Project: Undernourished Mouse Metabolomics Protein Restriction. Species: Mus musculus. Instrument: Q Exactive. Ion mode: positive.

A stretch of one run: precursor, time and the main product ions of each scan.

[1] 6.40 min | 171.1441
peaks = {55.053: 17, 69.068: 3, 72.042: 94, 83.083: 24, 89.068: 78, 89.938: 3, 111.077: 3, 125.093: 3, 148.973: 3, 171.144: 100}

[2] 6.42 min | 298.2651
peaks = {55.053: 15, 56.048: 16, 67.052: 10, 69.068: 11, 79.052: 6, 81.067: 9, 82.063: 8, 83.083: 4, 95.083: 10, 175.223: 4, 262.245: 5, 280.254: 100}

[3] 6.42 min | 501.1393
peaks = {81.031: 17, 81.067: 7, 91.052: 6, 95.082: 12, 107.046: 62, 107.081: 7, 109.025: 35, 137.055: 15, 165.013: 60, 177.013: 97, 183.023: 17, 195.023: 95, 209.805: 6, 253.043: 15, 271.051: 21, 289.061: 16, 301.060: 23, 313.060: 41, 316.218: 7, 395.099: 54, 407.099: 100, 483.293: 8}

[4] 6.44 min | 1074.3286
peaks = {69.031: 8, 79.052: 3, 95.046: 3, 97.025: 2, 105.030: 100, 107.046: 45, 119.046: 2, 127.035: 9, 189.900: 2, 213.084: 18, 231.057: 2, 249.069: 3, 267.078: 31, 457.266: 2, 483.383: 2}

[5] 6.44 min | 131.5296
peaks = {55.023: 2, 60.043: 2, 69.068: 4, 72.079: 2, 78.983: 2, 78.996: 6, 86.094: 97, 88.001: 100, 89.113: 2, 97.007: 53, 97.983: 2, 115.960: 15, 116.968: 4}

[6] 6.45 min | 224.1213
peaks = {56.941: 4, 58.064: 13, 60.079: 9, 72.935: 6, 73.062: 3, 79.052: 22, 91.051: 19, 93.067: 68, 95.046: 3, 97.966: 5, 113.960: 19, 119.046: 7, 121.061: 20, 131.970: 4, 137.960: 3, 141.954: 12, 155.970: 5, 159.964: 13, 165.049: 39, 177.952: 3, 200.966: 6, 224.121: 100}

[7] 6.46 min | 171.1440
peaks = {55.053: 24, 62.961: 3, 66.895: 3, 66.911: 3, 72.042: 95, 83.083: 32, 89.068: 96, 90.092: 3, 135.933: 3, 136.973: 3, 144.057: 3, 171.144: 100}

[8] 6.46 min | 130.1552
peaks = {56.946: 1, 57.068: 8, 72.976: 1, 74.021: 4, 74.094: 10, 77.996: 5, 84.078: 3, 86.094: 2, 87.001: 27, 88.109: 46, 104.035: 1, 113.960: 6, 130.155: 100}

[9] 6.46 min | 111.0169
peaks = {69.043: 2, 69.068: 3, 70.063: 7, 78.997: 3, 83.058: 4, 88.001: 100, 88.999: 4, 89.125: 2, 91.042: 2, 93.042: 4, 97.006: 39, 106.012: 3}

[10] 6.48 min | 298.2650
peaks = {54.992: 3, 55.053: 12, 56.048: 8, 57.068: 4, 67.052: 16, 69.068: 8, 79.052: 14, 81.067: 15, 82.063: 8, 83.083: 5, 91.052: 5, 93.067: 10, 95.083: 17, 107.083: 4, 250.245: 12, 253.736: 4, 280.254: 100, 291.733: 4}

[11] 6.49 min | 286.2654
peaks = {55.053: 10, 56.048: 16, 57.068: 6, 57.930: 2, 67.052: 10, 69.068: 11, 70.063: 3, 71.083: 6, 79.052: 3, 81.067: 8, 82.063: 3, 83.083: 6, 86.057: 4, 93.067: 5, 95.083: 6, 97.098: 4, 109.098: 4, 111.041: 2, 121.097: 3, 238.245: 10, 250.245: 8, 268.255: 100}

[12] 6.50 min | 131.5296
peaks = {57.933: 2, 68.939: 2, 69.001: 2, 69.068: 4, 72.079: 2, 78.996: 4, 86.094: 94, 87.001: 2, 88.002: 100, 97.007: 43, 115.960: 17, 116.968: 5}

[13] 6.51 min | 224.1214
peaks = {56.941: 6, 58.064: 15, 60.079: 10, 72.935: 4, 77.036: 3, 79.052: 20, 91.051: 20, 93.067: 71, 95.046: 4, 97.966: 7, 105.042: 4, 113.960: 19, 119.046: 9, 121.061: 23, 131.970: 3, 141.954: 12, 155.970: 7, 159.964: 12, 165.049: 39, 177.951: 3, 200.966: 5, 224.121: 100}

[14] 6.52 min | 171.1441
peaks = {55.053: 22, 69.068: 3, 72.042: 100, 83.083: 27, 89.068: 82, 171.144: 94}

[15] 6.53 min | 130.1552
peaks = {57.068: 8, 70.063: 2, 74.021: 6, 74.094: 12, 77.996: 7, 84.078: 4, 84.109: 1, 87.001: 28, 88.109: 48, 104.957: 2, 113.960: 4, 120.851: 2, 130.155: 100}

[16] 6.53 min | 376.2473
peaks = {57.068: 42, 105.889: 1, 108.041: 1, 122.854: 1, 125.067: 5, 126.051: 4, 134.067: 1, 190.899: 1, 208.137: 2, 209.122: 10, 210.106: 1, 218.122: 4, 219.105: 2, 237.178: 1, 260.144: 2, 272.086: 1, 274.274: 1, 275.166: 8, 292.194: 7, 293.176: 7, 302.177: 16, 376.247: 100}

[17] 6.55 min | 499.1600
peaks = {55.017: 2, 63.932: 2, 77.036: 3, 95.047: 3, 107.046: 13, 121.061: 4, 123.040: 6, 137.898: 2, 179.028: 21, 191.028: 100, 209.038: 28, 285.067: 15, 299.082: 6, 302.814: 3, 311.081: 22, 327.701: 2, 405.120: 54}

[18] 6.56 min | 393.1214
peaks = {57.068: 21, 107.046: 3, 121.025: 1, 125.067: 2, 126.051: 2, 147.040: 2, 149.019: 2, 167.029: 3, 179.028: 16, 197.038: 3, 208.138: 1, 209.122: 6, 218.122: 3, 219.105: 1, 275.166: 4, 287.082: 7, 292.193: 4, 293.177: 5, 299.082: 10, 302.177: 8, 358.235: 1, 376.247: 100}

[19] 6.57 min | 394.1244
peaks = {57.068: 36, 107.046: 8, 121.025: 3, 125.067: 4, 147.039: 5, 149.019: 7, 167.029: 9, 179.028: 37, 180.031: 12, 197.038: 9, 209.122: 9, 275.166: 4, 287.082: 11, 288.086: 9, 292.193: 5, 293.173: 5, 299.082: 17, 300.085: 16, 302.176: 11, 303.180: 4, 376.247: 100, 377.251: 66}

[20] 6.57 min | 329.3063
peaks = {55.053: 2, 57.068: 10, 58.064: 2, 67.052: 2, 69.068: 3, 71.083: 9, 81.067: 2, 85.098: 3, 95.082: 3, 98.981: 22, 115.838: 2, 268.255: 100, 329.306: 19}

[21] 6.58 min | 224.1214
peaks = {56.941: 4, 58.064: 16, 60.079: 9, 72.935: 4, 73.063: 3, 77.036: 3, 79.052: 22, 91.051: 17, 93.067: 71, 95.046: 4, 97.966: 6, 113.960: 25, 119.045: 9, 121.061: 21, 131.970: 4, 141.954: 8, 155.970: 5, 159.964: 10, 165.049: 42, 177.951: 3, 200.966: 7, 224.121: 100}

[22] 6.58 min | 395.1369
peaks = {79.052: 3, 91.051: 2, 95.046: 2, 107.046: 100, 119.046: 2, 121.061: 2, 141.050: 2, 147.039: 4, 149.055: 4, 153.050: 19, 165.049: 2, 177.049: 21, 179.028: 5, 180.032: 3, 183.060: 11, 195.059: 40, 207.059: 5, 283.087: 2, 289.098: 18, 300.084: 2, 301.097: 41, 377.250: 3}

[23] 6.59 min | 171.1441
peaks = {55.053: 24, 72.042: 100, 82.896: 3, 83.083: 31, 89.068: 94, 105.851: 3, 148.973: 3, 171.144: 93}

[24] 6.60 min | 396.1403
peaks = {79.052: 3, 91.051: 3, 95.046: 2, 107.046: 100, 108.049: 21, 141.050: 4, 147.040: 3, 149.055: 5, 153.050: 20, 154.053: 6, 177.049: 20, 178.052: 6, 183.059: 10, 184.063: 4, 195.059: 32, 196.063: 14, 207.059: 4, 208.063: 2, 289.098: 13, 290.101: 12, 301.098: 33, 302.101: 30}

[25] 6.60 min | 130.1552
peaks = {53.001: 2, 57.068: 11, 65.927: 1, 74.021: 6, 74.094: 13, 77.996: 8, 84.078: 4, 86.093: 2, 87.001: 31, 88.109: 51, 96.007: 2, 113.960: 7, 130.155: 100}

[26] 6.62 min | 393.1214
peaks = {54.009: 4, 55.053: 4, 56.902: 4, 79.051: 5, 81.067: 5, 107.046: 20, 109.061: 4, 121.025: 5, 137.940: 6, 147.039: 11, 149.019: 16, 167.029: 26, 179.028: 100, 197.038: 24, 287.083: 43, 299.082: 65, 310.252: 5, 356.254: 7, 376.247: 26}

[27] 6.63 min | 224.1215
peaks = {56.941: 6, 58.064: 13, 60.079: 7, 72.935: 4, 79.052: 22, 91.051: 18, 93.067: 71, 95.046: 5, 97.966: 7, 103.051: 3, 105.041: 4, 113.960: 25, 119.046: 7, 121.061: 22, 131.971: 4, 141.954: 13, 155.969: 6, 159.964: 16, 165.050: 40, 177.951: 3, 200.966: 6, 224.121: 100}

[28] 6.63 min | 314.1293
peaks = {70.020: 3, 124.988: 3, 152.096: 3, 184.107: 9, 212.100: 11, 267.246: 3, 268.088: 100, 268.110: 4, 286.099: 12, 298.099: 3}

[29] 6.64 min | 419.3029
peaks = {57.068: 40, 71.083: 100, 85.098: 46, 127.144: 8, 149.019: 87, 258.163: 7}

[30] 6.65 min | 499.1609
peaks = {92.083: 3, 107.046: 10, 121.025: 8, 147.039: 8, 149.019: 19, 167.029: 13, 179.028: 100, 197.038: 20, 213.084: 17, 287.083: 20, 287.149: 4, 299.048: 7, 299.082: 74, 311.045: 20, 405.082: 7, 438.685: 4}

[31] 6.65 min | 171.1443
peaks = {55.053: 27, 72.042: 100, 83.083: 31, 89.068: 95, 107.083: 3, 114.074: 4, 130.962: 5, 171.144: 82}

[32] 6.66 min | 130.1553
peaks = {57.068: 8, 74.021: 6, 74.094: 11, 77.996: 12, 84.078: 3, 86.093: 2, 87.001: 38, 88.109: 48, 96.006: 3, 113.960: 8, 130.155: 100}

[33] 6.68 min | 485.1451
peaks = {79.052: 5, 81.031: 13, 93.067: 4, 95.046: 8, 107.046: 69, 109.025: 39, 121.061: 20, 147.039: 8, 153.014: 4, 165.013: 73, 177.013: 100, 183.023: 21, 191.027: 3, 195.023: 96, 253.042: 18, 271.052: 20, 273.066: 16, 285.067: 30, 297.067: 44, 373.096: 3, 379.105: 46, 391.105: 99}

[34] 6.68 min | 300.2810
peaks = {53.018: 2, 55.053: 10, 56.048: 12, 57.068: 8, 58.027: 3, 67.052: 11, 69.068: 8, 71.083: 3, 77.112: 2, 79.052: 4, 81.067: 7, 83.083: 6, 88.022: 3, 93.067: 6, 95.082: 7, 97.098: 5, 107.082: 3, 210.115: 2, 252.260: 11, 264.259: 8, 275.828: 2, 282.270: 100}

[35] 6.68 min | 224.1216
peaks = {53.037: 2, 56.941: 6, 58.064: 14, 60.079: 8, 72.935: 6, 79.052: 23, 91.051: 16, 93.067: 65, 95.046: 5, 97.966: 7, 103.051: 2, 113.960: 23, 119.045: 9, 121.061: 23, 131.970: 5, 141.954: 14, 155.970: 4, 159.964: 13, 165.050: 35, 177.951: 3, 200.966: 5, 224.121: 100}

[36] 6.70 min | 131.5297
peaks = {69.068: 4, 78.996: 7, 83.995: 2, 86.094: 75, 87.002: 2, 88.002: 100, 88.999: 2, 89.112: 3, 97.007: 46, 97.062: 2, 100.011: 3, 115.961: 20, 116.968: 5, 128.930: 2}

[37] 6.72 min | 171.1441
peaks = {50.957: 2, 55.053: 22, 57.898: 2, 72.042: 84, 83.083: 28, 89.068: 81, 97.006: 3, 114.123: 3, 121.931: 3, 171.144: 100}

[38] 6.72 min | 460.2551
peaks = {55.053: 1, 57.032: 1, 69.031: 6, 79.052: 1, 81.031: 2, 83.047: 2, 85.026: 1, 91.051: 4, 99.041: 1, 107.082: 16, 111.041: 1, 119.082: 100, 129.051: 2, 133.061: 2, 135.076: 20, 147.061: 2, 281.130: 3, 415.198: 6}

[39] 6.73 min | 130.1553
peaks = {57.068: 7, 74.021: 6, 74.094: 9, 77.996: 9, 84.078: 3, 86.004: 3, 87.001: 39, 88.109: 45, 96.006: 4, 113.960: 8, 130.155: 100}

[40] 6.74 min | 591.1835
peaks = {81.031: 7, 95.046: 5, 107.046: 37, 109.025: 29, 121.061: 21, 153.014: 5, 165.013: 49, 177.013: 73, 183.024: 7, 194.800: 4, 195.023: 87, 203.029: 4, 211.191: 5, 213.084: 23, 253.042: 11, 269.794: 5, 271.052: 22, 273.067: 12, 285.067: 24, 297.066: 48, 379.106: 29, 391.105: 100}

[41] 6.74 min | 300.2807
peaks = {55.053: 11, 56.048: 15, 57.068: 7, 58.027: 2, 60.043: 2, 67.052: 10, 69.068: 10, 71.083: 3, 79.052: 6, 81.067: 7, 82.062: 4, 83.046: 2, 83.083: 5, 93.067: 5, 95.083: 6, 97.098: 3, 107.082: 3, 109.098: 3, 121.098: 3, 252.261: 10, 264.260: 7, 282.270: 100}

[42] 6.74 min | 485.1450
peaks = {79.052: 4, 81.031: 10, 95.046: 7, 107.046: 61, 109.025: 33, 121.061: 16, 147.040: 5, 149.019: 3, 165.013: 69, 177.013: 84, 183.023: 14, 195.023: 75, 253.041: 14, 271.051: 24, 273.068: 13, 285.067: 28, 289.061: 4, 297.067: 45, 373.096: 5, 379.105: 53, 391.105: 100, 485.144: 4}

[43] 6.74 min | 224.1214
peaks = {56.941: 3, 58.063: 13, 60.079: 7, 72.935: 6, 79.052: 24, 91.051: 17, 93.067: 68, 95.046: 5, 97.966: 5, 103.051: 3, 105.042: 3, 113.960: 23, 119.046: 9, 121.061: 23, 131.970: 4, 141.954: 12, 155.970: 4, 159.964: 12, 165.050: 41, 177.951: 3, 200.966: 5, 224.121: 100}

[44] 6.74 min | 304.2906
peaks = {58.064: 32, 69.068: 3, 72.967: 2, 90.116: 2, 91.051: 100, 113.056: 9, 148.942: 2, 179.155: 2, 212.231: 23, 304.290: 95}

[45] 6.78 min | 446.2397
peaks = {57.032: 2, 69.031: 6, 83.047: 2, 85.026: 4, 91.051: 4, 105.048: 2, 107.082: 17, 111.041: 3, 119.082: 100, 129.051: 3, 133.061: 2, 135.076: 27, 162.970: 2, 279.291: 2, 281.129: 3, 324.025: 2, 415.198: 7}

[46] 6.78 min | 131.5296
peaks = {63.967: 2, 69.068: 4, 78.996: 6, 86.057: 2, 86.094: 83, 87.001: 2, 88.002: 100, 88.110: 2, 89.112: 2, 97.007: 63, 100.011: 3, 106.012: 3, 115.960: 17, 116.968: 7}

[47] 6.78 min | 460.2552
peaks = {57.032: 1, 69.031: 5, 83.047: 2, 85.026: 2, 91.051: 3, 105.066: 1, 107.082: 15, 111.041: 1, 119.082: 100, 129.051: 2, 133.061: 2, 135.076: 18, 147.061: 1, 281.129: 3, 415.197: 8}

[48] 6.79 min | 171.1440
peaks = {55.053: 21, 61.903: 2, 72.042: 89, 83.083: 24, 89.068: 77, 103.908: 3, 171.144: 100}

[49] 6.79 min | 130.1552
peaks = {57.068: 8, 74.021: 4, 74.094: 11, 74.995: 2, 77.996: 9, 86.094: 2, 87.001: 37, 88.109: 50, 96.006: 2, 113.960: 7, 130.155: 100}

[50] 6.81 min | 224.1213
peaks = {56.941: 6, 58.064: 16, 60.079: 10, 72.935: 4, 77.036: 3, 79.052: 26, 91.051: 19, 93.067: 73, 95.046: 3, 97.966: 9, 105.041: 3, 113.960: 28, 119.046: 9, 121.061: 21, 131.970: 5, 141.954: 11, 155.969: 6, 159.964: 17, 165.050: 40, 177.950: 3, 200.966: 7, 224.121: 100}

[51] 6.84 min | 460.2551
peaks = {57.032: 3, 69.031: 6, 83.047: 2, 91.051: 3, 105.067: 3, 107.076: 3, 107.082: 15, 116.158: 3, 119.082: 100, 133.060: 3, 135.076: 22, 277.835: 3, 281.128: 3, 415.199: 5}

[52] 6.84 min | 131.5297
peaks = {69.068: 3, 78.996: 8, 85.974: 2, 86.094: 94, 87.001: 3, 88.002: 100, 88.999: 2, 89.113: 2, 97.007: 42, 115.961: 15, 116.968: 6}

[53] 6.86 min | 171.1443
peaks = {55.053: 15, 72.042: 100, 83.083: 24, 89.068: 83, 138.036: 3, 171.144: 86}

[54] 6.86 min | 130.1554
peaks = {52.024: 1, 55.968: 1, 57.068: 7, 74.021: 6, 74.094: 9, 75.089: 1, 77.996: 8, 84.078: 1, 86.094: 3, 87.001: 44, 88.109: 46, 92.934: 1, 96.006: 1, 113.960: 8, 130.155: 100}

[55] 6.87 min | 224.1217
peaks = {53.037: 4, 56.941: 7, 58.064: 14, 60.079: 10, 72.935: 6, 73.063: 3, 79.052: 22, 91.051: 17, 93.067: 70, 95.046: 4, 97.966: 8, 113.960: 25, 119.046: 8, 121.061: 22, 131.970: 5, 141.954: 16, 155.970: 7, 156.978: 3, 159.964: 21, 165.049: 39, 200.966: 8, 224.121: 100}

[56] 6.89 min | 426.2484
peaks = {55.053: 4, 57.032: 8, 57.068: 32, 67.052: 7, 69.068: 9, 71.083: 24, 81.067: 8, 83.083: 3, 85.099: 9, 89.057: 4, 95.083: 14, 97.098: 4, 109.098: 7, 188.822: 3, 190.935: 3, 229.210: 3, 254.238: 3, 269.339: 2, 285.233: 100}

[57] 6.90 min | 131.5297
peaks = {69.068: 6, 78.996: 7, 86.094: 77, 88.002: 100, 88.073: 2, 88.110: 2, 89.113: 3, 97.007: 46, 111.016: 2, 115.961: 18, 116.968: 5}

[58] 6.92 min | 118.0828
peaks = {58.064: 10, 59.071: 15, 118.083: 100}

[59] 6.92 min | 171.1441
peaks = {55.053: 32, 60.042: 3, 72.042: 100, 83.083: 29, 89.068: 100, 89.863: 4, 171.144: 96}

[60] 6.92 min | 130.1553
peaks = {57.068: 8, 74.021: 5, 74.094: 11, 77.992: 1, 77.996: 8, 84.078: 3, 86.004: 2, 87.001: 43, 88.109: 46, 96.006: 2, 112.962: 1, 113.960: 8, 130.155: 100}
